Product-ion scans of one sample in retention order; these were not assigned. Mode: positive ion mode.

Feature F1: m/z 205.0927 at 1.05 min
91.0550 8
115.0571 41
116.0612 7
117.0620 31
118.0684 100
119.0712 9
128.0526 4
130.0680 25
131.0754 3
132.0840 20
133.0843 4
140.0524 2
142.0678 31
143.0757 65
144.0827 46
145.0820 3
146.0623 54
147.0643 2
155.0600 8
159.0948 7
170.0628 14
188.0721 7

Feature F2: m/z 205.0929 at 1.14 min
91.0562 11
103.0572 3
115.0578 45
116.0599 7
117.0624 30
118.0684 100
119.0706 10
127.0559 3
130.0679 21
131.0737 5
132.0841 28
142.0678 30
143.0760 69
144.0822 39
145.0852 3
146.0625 57
147.0664 6
155.0630 3
159.0944 8
170.0621 15
171.0654 3
188.0719 7

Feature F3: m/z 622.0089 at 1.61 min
125.9951 8
245.9389 7
246.9230 7
267.9464 11
269.9411 10
289.9456 17
291.9393 8
329.9576 8
331.9557 20
351.9576 15
353.9541 8
393.9700 24
413.9771 18
415.9734 18
455.9821 20
457.9825 11
475.9940 22
477.9879 49
478.9896 8
540.0049 100
541.0062 8
558.0153 36

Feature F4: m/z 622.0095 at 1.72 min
125.9931 10
245.9371 9
269.9429 18
274.9380 8
287.9498 9
289.9537 12
290.9306 10
291.9403 7
309.9577 8
331.9575 14
333.9525 13
351.9628 8
393.9743 26
413.9778 20
415.9752 13
455.9896 18
457.9794 9
476.0020 19
477.9890 44
540.0084 100
541.0133 14
558.0186 33

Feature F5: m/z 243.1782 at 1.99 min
95.0876 5
102.0939 100
103.0988 11
110.0993 4
121.1089 4
123.1205 27
124.1239 5
128.1100 11
184.1756 4

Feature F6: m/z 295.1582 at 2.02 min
91.0555 27
107.0510 7
109.0679 3
118.0705 5
119.0531 53
120.0585 7
136.0793 100
137.0809 8
188.0733 3

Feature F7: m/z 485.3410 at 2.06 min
102.0935 66
120.0830 20
123.1194 26
129.1096 10
130.0536 11
147.0800 41
183.1523 44
184.1686 12
197.1264 16
201.1121 16
211.1467 24
229.1020 25
244.1310 40
260.1618 20
302.1989 100
303.2043 17
341.1827 23
342.1906 25
357.2146 21
424.3017 10

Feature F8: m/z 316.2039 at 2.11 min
102.0942 43
103.0972 4
114.0936 19
115.0426 9
123.1177 12
159.1157 100
160.1177 4
187.1071 4

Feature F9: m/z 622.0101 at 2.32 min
155.0833 12
171.0821 10
197.1246 10
268.1616 9
269.9416 15
289.9518 17
290.9306 10
291.9433 9
311.9454 10
331.9572 24
351.9673 15
373.9647 9
393.9730 20
413.9788 14
415.9784 18
455.9955 12
475.9984 28
477.9890 40
540.0072 100
541.0128 13
558.0178 28

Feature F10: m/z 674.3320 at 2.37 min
147.0795 7
227.1058 3
233.1320 14
234.1339 2
244.1328 100
245.1358 12
261.1281 6
268.1687 4
407.1940 4
504.2460 6

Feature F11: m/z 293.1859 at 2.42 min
99.0459 8
101.0245 6
102.0937 29
120.0830 7
123.1180 17
128.1115 5
145.0519 56
193.1421 4
202.1095 100
203.1146 15
228.1260 9
284.1890 6

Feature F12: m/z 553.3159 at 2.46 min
130.0536 2
147.0799 11
169.1362 2
183.1511 10
211.1471 18
212.1500 2
227.1048 5
244.1324 100
245.1352 10
292.2044 2
310.2147 3
343.1980 2

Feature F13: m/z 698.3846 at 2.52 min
171.1138 6
183.1512 33
199.1111 8
211.1474 45
212.1487 6
215.1406 7
217.1214 66
218.1236 6
268.1685 24
294.1820 20
300.1575 6
312.1947 100
313.1987 16
318.1674 56
319.1718 6
365.2213 6
381.2523 5
383.2294 20
482.2977 11
510.2945 9
528.3037 25
529.3037 7

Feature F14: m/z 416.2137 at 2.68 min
99.0475 5
102.0937 4
115.0438 4
123.1204 9
145.0506 24
159.0681 8
202.1103 100
203.1138 10
204.1162 5
216.1261 52
217.1268 5
228.1251 10
242.1436 3

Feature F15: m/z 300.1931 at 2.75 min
95.0892 4
99.0462 19
101.0262 6
102.0938 44
103.0974 7
115.0439 16
123.1207 26
128.1078 5
145.0526 43
146.0552 4
159.0671 29
193.1391 8
202.1103 100
203.1150 23
204.1173 5
216.1252 41
217.1282 5
228.1234 6
284.1859 5

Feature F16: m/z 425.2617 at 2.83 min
98.0618 3
116.0747 12
126.0591 3
129.1053 3
169.1363 74
170.1408 8
183.1512 56
184.1548 5
197.1310 52
198.1337 7
211.1478 100
212.1504 12
213.1507 2
215.1421 13
241.1583 4
282.2213 3
310.2154 13
311.2156 3
312.1953 9

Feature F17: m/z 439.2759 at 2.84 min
98.0643 3
116.0741 3
126.0588 4
129.1069 3
183.1511 26
184.1521 4
211.1477 28
212.1479 4
229.1574 100
230.1612 12
326.2099 53
327.2121 12

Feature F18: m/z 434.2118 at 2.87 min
110.0744 100
120.0853 14
129.1058 55
166.0717 12
176.1213 36
202.1104 53
207.1515 13
217.1359 15
221.1424 20
223.1569 18
226.1231 29
234.1267 15
235.1222 14
251.1526 23
263.1418 82
264.1471 17
284.1861 12
302.1556 15
319.1463 11
337.1511 17
351.2529 11
355.1651 15

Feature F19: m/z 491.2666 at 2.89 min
136.0793 32
137.0801 3
183.1512 3
229.1576 100
230.1613 11
235.1469 15
245.1321 6

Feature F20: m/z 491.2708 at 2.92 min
136.0797 23
229.1581 100
230.1616 10
235.1473 13
245.1319 11

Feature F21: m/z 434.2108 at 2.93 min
110.0750 53
120.0843 16
129.1058 41
176.1193 25
188.0749 15
202.1105 61
207.1514 24
221.1426 17
223.1601 14
226.1223 30
228.1309 17
234.1335 16
235.1265 21
244.1325 15
251.1521 20
263.1429 100
264.1465 18
285.1864 15
302.1547 23
324.2166 16
351.2572 17
355.1649 23

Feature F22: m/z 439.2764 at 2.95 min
98.0623 3
116.0742 2
126.0592 2
183.1516 23
184.1556 3
211.1474 23
212.1491 2
229.1574 100
230.1610 11
326.2106 57
327.2118 10

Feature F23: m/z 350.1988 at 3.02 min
99.0458 14
102.0927 12
115.0442 7
123.1186 11
143.0975 30
145.0521 33
159.0683 19
202.1105 100
203.1143 17
216.1269 51
217.1272 6
228.1267 7
245.1536 6
324.2159 9

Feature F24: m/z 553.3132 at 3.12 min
126.0562 3
155.1210 5
167.1170 2
183.1230 2
195.1151 4
200.1421 20
201.1341 3
228.1351 7
229.1564 92
230.1618 13
308.2003 2
326.2089 100
327.2100 24

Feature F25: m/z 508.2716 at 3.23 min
120.0845 14
136.0792 55
147.1155 12
155.0838 51
183.1505 33
217.1356 47
218.1369 9
226.1574 21
229.1563 66
230.1577 12
233.1305 22
240.1738 26
244.1685 75
245.1371 13
252.1364 33
261.1283 15
302.1645 9
304.6953 12
337.2249 100
338.2249 18
365.2203 28
366.2216 13

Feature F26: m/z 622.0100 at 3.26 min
110.0755 11
143.0852 11
229.1525 13
263.1417 28
269.9437 16
289.9463 11
302.1679 11
326.1973 15
329.9577 14
331.9543 22
349.9691 12
351.9637 12
362.1799 11
393.9671 26
413.9840 15
415.9702 21
455.9890 15
475.9967 24
477.9884 55
540.0055 100
541.0116 13
558.0138 29

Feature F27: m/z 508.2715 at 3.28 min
120.0835 18
127.0903 12
136.0795 45
147.1134 11
155.0851 42
183.1518 40
217.1368 56
218.1403 9
226.1576 20
233.1324 27
240.1730 22
244.1689 91
245.1388 15
252.1387 38
261.1276 19
304.6932 11
305.1967 9
337.2260 100
338.2307 16
365.2210 48
366.2220 12
484.2942 12

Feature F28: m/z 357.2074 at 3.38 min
99.0457 9
102.0925 8
115.0415 11
123.1188 10
128.1123 4
143.0981 35
145.0513 23
159.0682 47
160.0730 3
184.1354 3
197.1329 5
202.1109 60
203.1133 7
216.1264 100
217.1297 10
228.1292 8
242.1383 7
245.1529 5
250.1586 5
324.2201 9
325.2207 4
341.2467 3

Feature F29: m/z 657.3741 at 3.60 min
169.1362 3
171.1522 8
195.1144 3
197.1319 4
199.1456 15
263.1424 64
264.1454 8
296.2001 3
298.2144 2
360.1949 100
361.1968 23
362.1969 3
459.2614 2

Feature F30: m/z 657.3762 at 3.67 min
116.0718 2
126.0567 3
169.1297 2
171.1526 6
183.1516 2
197.1316 3
199.1465 15
213.1230 2
217.1346 3
226.1561 3
227.1093 3
244.1339 2
263.1420 58
264.1444 8
296.1977 4
324.1923 3
360.1944 100
361.1972 20
362.2013 3
459.2621 2

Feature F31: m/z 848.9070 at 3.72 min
120.0841 6
209.0947 5
244.1311 49
245.1338 6
263.1415 10
278.1509 7
323.1749 4
341.1842 100
342.1841 21
346.1567 6
360.1944 7
474.2111 11
530.7863 5
656.3481 5
684.3440 12

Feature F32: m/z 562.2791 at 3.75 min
120.0846 21
129.1052 13
169.1378 12
197.1289 8
209.0950 10
217.1374 22
226.1584 37
245.1336 12
263.1407 100
264.1439 20
274.1585 7
303.1789 8
303.6761 7
320.1654 7
326.1745 20
355.2131 9
371.2135 7
373.2280 16
389.2186 12
489.2319 10
536.2877 20
537.2913 9

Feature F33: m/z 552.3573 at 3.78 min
183.1517 29
184.1542 3
211.1471 36
212.1512 4
229.1570 100
230.1594 11
263.1430 6
306.2207 4
324.2322 5
342.2408 3
360.1938 3
439.2898 2

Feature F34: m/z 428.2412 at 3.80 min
169.1355 31
171.1171 26
181.1041 5
197.1304 54
198.1344 8
199.1117 55
202.1108 6
236.1429 7
263.1422 49
264.1453 10
279.1725 7
280.1701 21
296.2006 42
297.2020 8
298.1774 100
299.1798 15
360.1951 8
369.2509 18
379.2355 8
395.2595 9
397.2455 59
398.2466 14

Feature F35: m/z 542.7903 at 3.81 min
119.0828 5
136.0798 5
169.1344 18
197.1273 26
217.1374 9
226.1576 16
230.1156 20
231.1086 5
245.1266 8
263.1422 100
264.1447 16
280.1725 5
296.1977 19
297.1982 6
298.1792 8
331.1641 11
341.1863 5
351.2039 5
360.1949 38
361.2022 6
397.2448 5
405.1831 5

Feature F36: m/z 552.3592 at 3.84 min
183.1514 22
184.1530 3
211.1478 33
212.1511 5
229.1582 100
230.1607 12
306.2199 4
324.2317 6
342.2411 4

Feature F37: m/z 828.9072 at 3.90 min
115.0899 4
198.1267 5
209.0963 8
226.1218 22
244.1328 31
245.1338 6
278.1526 4
296.1621 6
323.1750 8
341.1845 100
342.1872 19
395.2297 10
406.2083 10
434.2044 21
435.2075 5
436.2528 5
488.2516 4
526.2687 10
531.2565 7
645.3447 5
673.3400 11
674.3440 4

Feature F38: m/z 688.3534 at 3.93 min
112.0885 6
116.0739 9
155.0845 10
169.1363 100
170.1415 6
197.1291 20
213.1000 6
229.1553 6
241.0807 9
245.1339 6
254.1524 6
263.1387 7
302.1483 8
310.1485 6
338.1370 92
339.1449 15
409.2108 47
410.2285 12
437.2045 50
438.2060 15
556.2861 6
573.3141 11

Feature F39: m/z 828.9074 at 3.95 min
115.0897 4
209.0953 8
226.1218 23
244.1308 34
245.1339 6
263.1420 6
296.1606 5
323.1749 9
341.1838 100
342.1860 19
367.2367 4
377.2182 4
395.2302 12
406.2103 6
408.2597 4
434.2040 19
435.2063 4
436.2559 5
526.2698 10
531.2552 7
645.3468 6
673.3406 11

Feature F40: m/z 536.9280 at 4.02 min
120.0842 16
129.1051 36
136.0769 17
169.1356 27
195.1140 11
197.1302 12
209.0971 10
213.1247 11
217.1361 34
226.1576 63
227.1567 9
240.1368 24
241.1236 12
245.1319 24
258.1430 13
263.1428 100
264.1474 14
326.1747 20
361.2200 11
371.1902 12
372.1826 9
389.1973 17

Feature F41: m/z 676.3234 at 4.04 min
104.0568 5
120.0843 12
166.0916 7
169.1361 6
181.1006 9
197.1309 8
201.1106 6
209.0947 8
217.1386 12
226.1589 29
229.1089 8
245.1316 9
263.1408 100
264.1458 19
326.1729 11
360.1890 6
376.1693 21
389.2229 12
417.2206 5
431.2258 6
489.2309 6
633.3403 5

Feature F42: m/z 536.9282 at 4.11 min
120.0842 17
129.1062 30
136.0793 18
169.1379 31
181.1072 9
195.1141 9
197.1314 10
217.1354 36
226.1582 67
240.1376 26
241.1239 10
245.1319 17
258.1472 9
261.1154 8
263.1418 100
264.1472 19
306.2176 12
326.1763 18
371.1901 12
376.1723 9
389.1980 15
486.2525 7

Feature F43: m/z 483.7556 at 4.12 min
140.0740 9
169.1362 50
197.1312 59
198.1353 7
263.1427 100
264.1452 17
266.1167 7
292.1318 17
294.1839 10
296.2011 78
297.1998 11
310.1433 32
311.1481 5
360.1944 36
361.1955 8
367.2741 11
381.2147 29
393.2510 18
395.2679 29
396.2699 7
409.2089 21
410.2165 8

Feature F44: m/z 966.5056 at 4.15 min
169.1363 5
197.1313 3
263.1415 24
264.1461 4
310.1407 5
360.1941 100
361.1974 23
362.1981 3
381.2132 8
409.2082 21
410.2153 4
459.2600 3
480.2802 7
508.2780 21
509.2759 5
607.3446 4

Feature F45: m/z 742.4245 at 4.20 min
155.0836 32
183.1525 67
189.0884 25
211.1472 100
212.1483 17
217.1364 19
226.1584 13
231.1731 49
245.1329 14
263.1394 29
274.1592 16
284.1398 41
302.1501 45
324.2296 59
370.2147 15
371.2086 20
399.2017 33
441.3083 96
442.3088 34
484.2900 34
512.2861 36
625.3701 20

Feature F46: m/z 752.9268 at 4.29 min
126.0600 3
167.1205 2
169.1369 2
183.1530 2
195.1166 3
197.1303 3
211.1474 5
263.1422 62
264.1447 10
296.1996 2
308.1972 5
360.1943 100
361.1970 23
362.1993 3
409.2426 3
537.3018 3
620.3371 3
638.3541 4

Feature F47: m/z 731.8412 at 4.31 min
169.1363 10
197.1304 10
209.0974 6
217.1359 7
226.1570 26
245.1177 25
263.1423 100
264.1453 14
292.1346 6
310.1431 9
326.1783 6
340.1355 11
360.1916 13
381.2125 10
389.2159 5
409.2148 14
480.2842 6
508.2790 8
551.3140 5
583.3259 7
714.3848 6

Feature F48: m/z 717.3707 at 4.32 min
169.1383 21
189.0891 8
197.1312 8
245.1181 100
246.1222 13
292.1319 13
296.2004 13
310.1420 25
342.1837 22
381.2140 37
382.2183 9
409.2100 53
410.2124 9
427.2704 9
455.2663 21
456.2641 8
472.2946 11
480.2846 10
508.2790 29
509.2780 9
583.3251 35
584.3260 14

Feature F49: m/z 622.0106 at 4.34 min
247.9356 8
267.9464 7
289.9526 11
329.9612 13
331.9548 15
333.9532 8
351.9724 7
353.9579 10
373.9666 7
393.9703 23
413.9785 12
415.9764 11
455.9896 23
475.9958 24
477.9890 49
540.0103 100
541.0097 10
558.0197 22

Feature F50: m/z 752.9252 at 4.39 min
126.0598 3
183.1547 2
195.1146 3
197.1292 2
211.1479 5
263.1418 67
264.1443 8
296.1998 2
308.1981 4
360.1939 100
361.1976 22
362.1998 3
391.2303 2
409.2454 4
424.7505 2
638.3542 4

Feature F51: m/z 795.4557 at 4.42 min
169.1368 32
183.1510 57
197.1310 23
199.1102 42
209.0951 44
211.1476 64
227.1066 45
231.1730 100
280.1684 75
281.1684 19
308.1620 43
310.2121 21
324.2325 31
326.1754 70
393.2472 57
421.2465 43
439.2580 43
441.3054 56
478.2693 32
496.2775 20
552.3245 21
566.3252 21

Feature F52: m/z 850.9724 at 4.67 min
169.1365 64
183.1515 24
197.1294 14
211.1468 29
231.1730 56
310.2131 9
324.2285 17
338.1356 52
339.1394 10
367.2346 8
409.2094 53
410.2166 15
437.2049 100
438.2074 22
441.3055 35
442.3107 9
461.2701 10
510.8064 9
517.8130 7
550.2874 29
607.3083 11
615.8777 7

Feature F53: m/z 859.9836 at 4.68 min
169.1365 47
183.1518 17
197.1301 10
211.1474 26
231.1735 63
310.2117 8
324.2302 16
338.1359 45
339.1378 10
409.2082 50
410.2149 13
437.2043 100
438.2087 23
441.3066 32
442.3110 12
461.2689 10
510.8025 8
517.8152 9
550.2882 30
551.2869 8
607.3087 11
615.8752 10

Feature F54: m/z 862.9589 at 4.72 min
169.1357 47
183.1493 13
197.1293 13
211.1477 22
231.1724 45
310.2180 8
324.2279 16
338.1364 49
339.1359 16
404.7269 7
409.2095 44
410.2152 14
437.2035 100
438.2099 22
439.2079 7
441.3084 26
442.3112 9
461.2729 7
517.8074 9
550.2874 19
551.2904 7
607.3109 9

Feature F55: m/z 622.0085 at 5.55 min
269.9399 7
274.9378 9
287.9512 12
289.9483 7
290.9300 7
291.9397 10
309.9490 7
311.9540 8
329.9569 9
331.9584 17
351.9637 14
393.9717 27
413.9814 18
415.9743 13
455.9859 14
475.9969 18
477.9880 37
540.0073 100
541.0127 11
558.0175 33

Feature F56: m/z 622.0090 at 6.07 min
289.9428 12
290.9389 11
331.9594 17
351.9613 13
393.9705 25
413.9777 15
455.9875 19
475.9949 27
477.9923 34
540.0063 100
540.9991 12
558.0117 21

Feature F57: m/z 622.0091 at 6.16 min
204.9757 9
212.9169 11
245.9366 13
269.9397 9
289.9479 11
331.9604 23
393.9742 25
395.9658 13
413.9792 23
415.9698 11
455.9896 18
475.9936 23
477.9900 39
540.0074 100
558.0148 31

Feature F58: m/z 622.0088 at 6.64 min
245.9338 15
289.9475 16
309.9536 13
331.9564 29
351.9650 13
393.9762 35
413.9768 30
415.9784 22
455.9887 23
475.9958 27
477.9907 42
540.0076 100
541.0125 18
558.0211 40

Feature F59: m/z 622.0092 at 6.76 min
291.9445 9
311.9479 9
331.9505 15
351.9627 9
393.9742 22
413.9767 13
415.9756 10
455.9854 16
457.9814 9
475.9927 23
477.9862 53
540.0087 100
541.0093 12
558.0136 25

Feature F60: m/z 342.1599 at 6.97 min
152.0636 3
165.0703 3
167.0890 29
168.0914 4
177.0718 5
178.0801 14
179.0878 12
194.0749 3
195.0838 47
196.0855 7
205.0733 9
223.0787 100
224.0805 17
233.0627 8
251.0722 26
252.0770 5

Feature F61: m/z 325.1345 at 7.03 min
105.0377 9
145.0360 6
152.0654 17
153.0680 4
165.0729 15
166.0775 18
167.0884 98
168.0899 19
176.0635 14
177.0723 42
178.0801 61
179.0872 45
180.0921 8
194.0758 27
195.0833 100
196.0869 17
205.0697 71
206.0743 11
223.0788 74
224.0818 15
233.0640 33
234.0690 6

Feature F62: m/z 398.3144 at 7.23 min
98.0617 5
128.0736 6
138.1311 22
144.0679 3
156.0689 5
166.1264 6
184.1359 30
185.1389 4
212.1325 6
230.1398 3
284.2632 3
352.3238 100
353.3273 25
354.3279 5

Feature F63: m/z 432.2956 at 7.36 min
119.0849 4
172.1153 13
173.1155 5
200.1101 25
218.1196 50
219.1224 9
246.1160 12
264.1242 5
386.3068 100
387.3098 37

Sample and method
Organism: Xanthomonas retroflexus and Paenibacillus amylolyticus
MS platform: microTOF LC
Preparation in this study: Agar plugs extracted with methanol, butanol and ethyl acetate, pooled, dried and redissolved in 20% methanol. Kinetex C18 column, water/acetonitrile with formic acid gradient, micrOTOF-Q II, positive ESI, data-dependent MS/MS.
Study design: Two co-isolated soil bacteria, Xanthomonas retroflexus and Paenibacillus amylolyticus, were spotted on agar alone or side by side. Agar plugs across the colonies and the interaction zone were extracted and analysed by LC-MS/MS metabolomics at 24 and 48 hours to see how the interaction changes the local chemistry.
Sample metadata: time: 24 h; extract: pooled methanol, butanol and ethyl acetate; treatment: co-culture interaction zone; medium: 50% tryptic soy agar
Title: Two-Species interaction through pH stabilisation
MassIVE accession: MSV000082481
